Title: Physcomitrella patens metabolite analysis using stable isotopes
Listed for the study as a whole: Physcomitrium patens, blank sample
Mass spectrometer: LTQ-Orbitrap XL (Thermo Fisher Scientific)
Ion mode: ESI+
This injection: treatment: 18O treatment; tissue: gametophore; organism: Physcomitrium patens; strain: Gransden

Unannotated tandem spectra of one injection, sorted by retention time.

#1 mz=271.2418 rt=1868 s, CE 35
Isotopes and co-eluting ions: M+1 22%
peak_mz   Rel. Int.
93.035    5
107.127   10
109.117   35
119.108   17
121.090   17
123.115   10
133.099   12
135.119   21
145.146   6
149.091   20
159.171   5
161.152   35
163.203   18
173.152   12
175.160   52
177.165   12
189.214   17
201.208   43
215.217   100
229.189   58
243.202   22
253.167   11

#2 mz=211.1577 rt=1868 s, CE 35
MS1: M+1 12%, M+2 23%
peak_mz   Rel. Int.
109.028   63
123.105   13
135.067   20
154.893   28
165.168   5
169.125   9
183.148   7
191.134   100
193.100   46
194.926   17
196.144   8

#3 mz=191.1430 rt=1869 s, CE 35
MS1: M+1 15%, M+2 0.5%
peak_mz   Rel. Int.
71.065    5
84.992    5
95.057    6
97.049    5
107.080   7
109.113   68
121.056   31
122.960   18
131.065   12
135.102   42
145.139   5
147.089   16
149.125   20
150.126   4
163.167   5
173.118   100
174.120   10

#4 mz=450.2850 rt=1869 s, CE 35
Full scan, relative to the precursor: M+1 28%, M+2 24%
peak_mz   Rel. Int.
432.181   100

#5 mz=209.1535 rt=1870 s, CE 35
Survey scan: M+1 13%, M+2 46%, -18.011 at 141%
peak_mz   Rel. Int.
109.013   41
123.160   9
135.149   17
152.966   19
173.181   7
191.177   100
192.976   47

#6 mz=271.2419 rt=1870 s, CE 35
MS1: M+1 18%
peak_mz   Rel. Int.
92.989    5
105.116   6
107.091   9
109.115   33
119.120   17
133.073   14
135.145   22
145.139   9
147.060   20
149.098   21
161.087   37
163.126   20
173.062   13
175.172   52
189.098   18
201.205   44
215.184   100
225.140   5
229.133   58
243.111   25
253.109   27

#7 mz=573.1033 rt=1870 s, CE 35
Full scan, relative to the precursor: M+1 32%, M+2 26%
peak_mz   Rel. Int.
271.270   8
395.174   24
419.105   4
420.322   9
421.168   100
422.207   8
447.047   62
448.141   7
555.238   8

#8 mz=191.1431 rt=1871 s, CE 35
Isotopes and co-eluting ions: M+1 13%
peak_mz   Rel. Int.
71.084    4
85.079    5
95.034    4
107.142   9
109.019   49
121.042   31
123.152   12
131.088   11
133.058   11
135.124   29
145.146   4
147.153   18
149.079   16
150.086   5
163.141   6
173.107   100
174.175   13

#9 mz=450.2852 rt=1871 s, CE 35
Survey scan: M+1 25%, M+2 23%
peak_mz   Rel. Int.
432.209   100

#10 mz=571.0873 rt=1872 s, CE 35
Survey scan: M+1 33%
peak_mz   Rel. Int.
287.091   9
393.175   5
419.079   100
420.152   21
445.107   70
446.115   19
553.152   14
554.101   4

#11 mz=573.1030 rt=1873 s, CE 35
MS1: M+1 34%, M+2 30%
peak_mz   Rel. Int.
395.108   23
419.077   5
421.104   100
422.127   9
447.153   63
448.181   7
555.174   8

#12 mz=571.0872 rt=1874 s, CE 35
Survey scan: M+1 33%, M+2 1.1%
peak_mz   Rel. Int.
287.120   9
393.033   5
419.114   100
420.089   23
445.115   76
446.183   19
553.159   17
554.237   5

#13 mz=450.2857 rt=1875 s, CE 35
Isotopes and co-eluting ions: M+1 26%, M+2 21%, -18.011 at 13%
peak_mz   Rel. Int.
432.209   100

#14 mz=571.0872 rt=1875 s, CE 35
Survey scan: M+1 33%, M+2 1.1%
peak_mz   Rel. Int.
395.116   26
419.121   4
420.285   7
421.209   100
422.164   9
447.152   66
448.116   8
555.092   10

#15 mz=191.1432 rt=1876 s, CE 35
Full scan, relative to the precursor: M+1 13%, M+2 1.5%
peak_mz   Rel. Int.
85.049    5
97.091    4
105.123   4
107.034   8
109.050   32
121.090   27
123.084   9
131.103   10
133.062   12
135.148   26
145.076   6
147.177   20
149.098   18
150.078   9
163.132   8
173.159   100

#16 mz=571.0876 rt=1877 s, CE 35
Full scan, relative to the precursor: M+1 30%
peak_mz   Rel. Int.
287.150   10
393.059   6
419.128   100
420.173   22
445.096   73
446.247   19
470.212   8
553.060   19
554.160   7

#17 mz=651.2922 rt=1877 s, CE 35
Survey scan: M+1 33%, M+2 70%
peak_mz   Rel. Int.
486.253   6
488.201   12
496.351   5
514.257   37
605.162   8
618.645   4
619.267   26
623.247   28
631.269   31
633.183   100

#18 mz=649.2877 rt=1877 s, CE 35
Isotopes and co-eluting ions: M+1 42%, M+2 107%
peak_mz   Rel. Int.
486.332   14
494.350   6
512.151   28
603.334   9
617.207   24
621.210   22
631.258   100

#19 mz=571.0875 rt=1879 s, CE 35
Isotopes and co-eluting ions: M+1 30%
peak_mz   Rel. Int.
287.135   9
393.043   5
419.099   100
420.188   24
445.129   73
446.155   19
470.228   4
553.188   14
554.175   5

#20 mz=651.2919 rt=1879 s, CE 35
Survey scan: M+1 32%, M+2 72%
peak_mz   Rel. Int.
482.343   5
486.235   7
488.213   13
496.238   5
513.653   5
514.300   38
591.396   5
605.182   9
619.236   29
623.360   29
631.225   31
633.241   100

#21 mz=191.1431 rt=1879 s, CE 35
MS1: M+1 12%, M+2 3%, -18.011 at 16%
peak_mz   Rel. Int.
85.065    5
95.091    4
107.045   10
109.058   30
121.079   26
123.145   5
131.093   9
133.153   11
135.025   28
145.124   10
147.164   17
149.155   18
150.066   10
173.143   100

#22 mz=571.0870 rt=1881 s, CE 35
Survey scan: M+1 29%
peak_mz   Rel. Int.
287.060   11
393.153   8
395.216   7
419.131   100
420.172   27
421.130   47
445.141   72
446.181   19
447.101   33
448.319   4
497.187   4
553.137   21
554.146   7
555.148   6

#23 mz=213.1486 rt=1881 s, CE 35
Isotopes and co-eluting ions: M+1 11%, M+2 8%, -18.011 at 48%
peak_mz   Rel. Int.
97.092    5
171.086   4
177.125   21
195.100   100

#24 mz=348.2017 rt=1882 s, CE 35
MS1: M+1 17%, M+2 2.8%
peak_mz   Rel. Int.
144.165   18
216.116   4
224.068   6
242.213   5
258.134   87
292.060   100

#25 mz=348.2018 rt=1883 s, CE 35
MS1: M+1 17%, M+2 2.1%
peak_mz   Rel. Int.
144.172   10
212.949   5
224.126   6
242.141   5
258.159   88
292.076   100

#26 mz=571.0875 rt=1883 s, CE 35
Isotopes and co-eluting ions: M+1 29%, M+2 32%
peak_mz   Rel. Int.
287.142   8
393.157   6
419.146   100
420.140   18
445.158   69
446.133   19
552.598   4
553.229   12

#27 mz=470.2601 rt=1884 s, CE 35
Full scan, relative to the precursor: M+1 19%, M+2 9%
peak_mz   Rel. Int.
199.042   9
201.022   6
204.867   10
223.254   5
230.939   22
248.942   43
283.213   7
284.990   7
303.179   35
303.992   47
309.093   8
321.000   10
323.218   7
326.390   9
327.158   40
345.005   100
362.380   42
363.014   59
378.698   12
397.051   9
423.933   7
434.040   7
438.221   59
439.179   70
450.370   15
452.245   68
453.192   6
461.238   5

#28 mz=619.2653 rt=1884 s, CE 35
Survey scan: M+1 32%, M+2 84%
peak_mz   Rel. Int.
333.120   5
482.126   100
573.299   8
591.247   12
601.258   8

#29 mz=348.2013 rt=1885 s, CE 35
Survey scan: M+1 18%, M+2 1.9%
peak_mz   Rel. Int.
144.028   5
216.067   4
224.139   7
242.207   5
258.154   91
292.058   100

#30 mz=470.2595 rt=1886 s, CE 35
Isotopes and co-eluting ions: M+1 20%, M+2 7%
peak_mz   Rel. Int.
199.118   5
201.126   8
204.971   7
231.123   25
249.002   29
285.229   4
303.178   38
304.016   40
309.015   9
321.017   5
323.174   11
327.078   37
345.002   100
362.243   20
362.973   49
378.996   7
379.968   4
382.210   7
396.444   6
407.155   4
424.244   8
434.102   6
438.067   65
439.205   69
450.234   8
452.283   53
460.659   8

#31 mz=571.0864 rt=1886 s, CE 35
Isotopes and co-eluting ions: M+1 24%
peak_mz   Rel. Int.
287.065   10
393.165   6
419.089   100
420.230   21
445.108   71
446.131   18
553.207   16
554.142   5

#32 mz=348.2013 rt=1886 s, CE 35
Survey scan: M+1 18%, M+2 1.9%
peak_mz   Rel. Int.
144.094   4
145.066   6
224.257   4
225.164   5
243.169   5
258.116   34
259.117   87
292.073   34
293.123   100
331.007   16

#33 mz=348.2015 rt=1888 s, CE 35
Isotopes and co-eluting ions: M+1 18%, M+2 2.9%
peak_mz   Rel. Int.
144.125   5
216.132   4
224.122   7
242.155   5
258.141   90
292.030   100

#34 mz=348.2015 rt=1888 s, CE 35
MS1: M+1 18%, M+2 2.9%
peak_mz   Rel. Int.
144.060   5
145.065   8
225.192   5
243.175   4
258.124   32
259.222   93
292.011   32
293.021   100
331.094   16

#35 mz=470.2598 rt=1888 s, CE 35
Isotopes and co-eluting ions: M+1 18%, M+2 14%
peak_mz   Rel. Int.
142.016   6
166.127   9
204.969   6
231.025   18
247.841   9
248.880   28
283.240   4
302.969   16
303.834   51
305.136   9
309.149   6
321.155   8
323.183   19
327.001   33
340.849   6
344.942   92
362.043   14
362.937   69
424.279   8
432.333   8
434.181   12
438.054   77
439.226   100
450.166   16
451.494   4
452.227   85
460.498   5
461.658   16

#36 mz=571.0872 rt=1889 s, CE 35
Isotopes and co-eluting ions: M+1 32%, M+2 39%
peak_mz   Rel. Int.
287.144   10
393.143   5
419.144   100
420.105   22
445.120   80
446.221   18
552.289   4
553.208   20
554.259   6

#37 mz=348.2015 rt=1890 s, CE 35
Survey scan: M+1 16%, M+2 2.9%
peak_mz   Rel. Int.
144.144   8
224.143   7
242.134   5
258.182   95
292.032   100

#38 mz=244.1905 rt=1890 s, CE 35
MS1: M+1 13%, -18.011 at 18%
peak_mz   Rel. Int.
226.192   100

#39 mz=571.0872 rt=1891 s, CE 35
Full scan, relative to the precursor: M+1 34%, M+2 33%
peak_mz   Rel. Int.
287.071   8
393.203   6
419.085   100
420.159   23
445.102   73
446.146   19
470.285   5
553.225   18

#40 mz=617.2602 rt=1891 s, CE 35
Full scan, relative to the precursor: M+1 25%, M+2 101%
peak_mz   Rel. Int.
331.115   5
468.219   4
480.186   100
589.305   12
599.239   6

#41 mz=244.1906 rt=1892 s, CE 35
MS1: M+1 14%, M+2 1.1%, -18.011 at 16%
peak_mz   Rel. Int.
226.200   100
227.195   7

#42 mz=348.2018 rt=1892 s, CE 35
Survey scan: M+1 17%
peak_mz   Rel. Int.
144.112   26
224.158   6
242.136   5
258.089   92
292.034   100

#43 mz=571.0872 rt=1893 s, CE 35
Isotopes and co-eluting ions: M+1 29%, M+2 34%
peak_mz   Rel. Int.
287.189   10
393.127   5
419.092   100
420.219   20
445.106   66
446.227   18
553.224   17
554.241   4

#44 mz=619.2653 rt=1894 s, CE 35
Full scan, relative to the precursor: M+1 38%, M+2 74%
peak_mz   Rel. Int.
482.182   100
591.309   7
601.357   5

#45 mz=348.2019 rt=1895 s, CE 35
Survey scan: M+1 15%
peak_mz   Rel. Int.
144.133   60
212.943   5
223.976   6
242.013   5
258.087   83
292.059   100
330.198   7

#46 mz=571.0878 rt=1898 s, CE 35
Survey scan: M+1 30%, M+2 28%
peak_mz   Rel. Int.
287.139   9
393.163   8
419.135   100
420.125   24
445.138   68
446.102   15
553.143   17
554.261   6

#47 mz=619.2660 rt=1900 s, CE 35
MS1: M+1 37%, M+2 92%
peak_mz   Rel. Int.
333.199   4
481.664   12
482.278   100
591.329   4
601.217   8

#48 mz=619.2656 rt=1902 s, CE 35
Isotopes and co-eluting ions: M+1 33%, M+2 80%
peak_mz   Rel. Int.
482.193   100
601.263   5

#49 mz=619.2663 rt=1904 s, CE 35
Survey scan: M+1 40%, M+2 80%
peak_mz   Rel. Int.
482.134   100
601.318   7

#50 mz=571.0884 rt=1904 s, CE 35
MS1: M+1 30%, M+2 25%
peak_mz   Rel. Int.
287.124   8
393.121   9
419.138   100
420.140   24
445.138   67
446.143   18
543.147   5
553.052   23
554.117   5

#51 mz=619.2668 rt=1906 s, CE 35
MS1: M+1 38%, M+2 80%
peak_mz   Rel. Int.
482.172   100
601.224   7
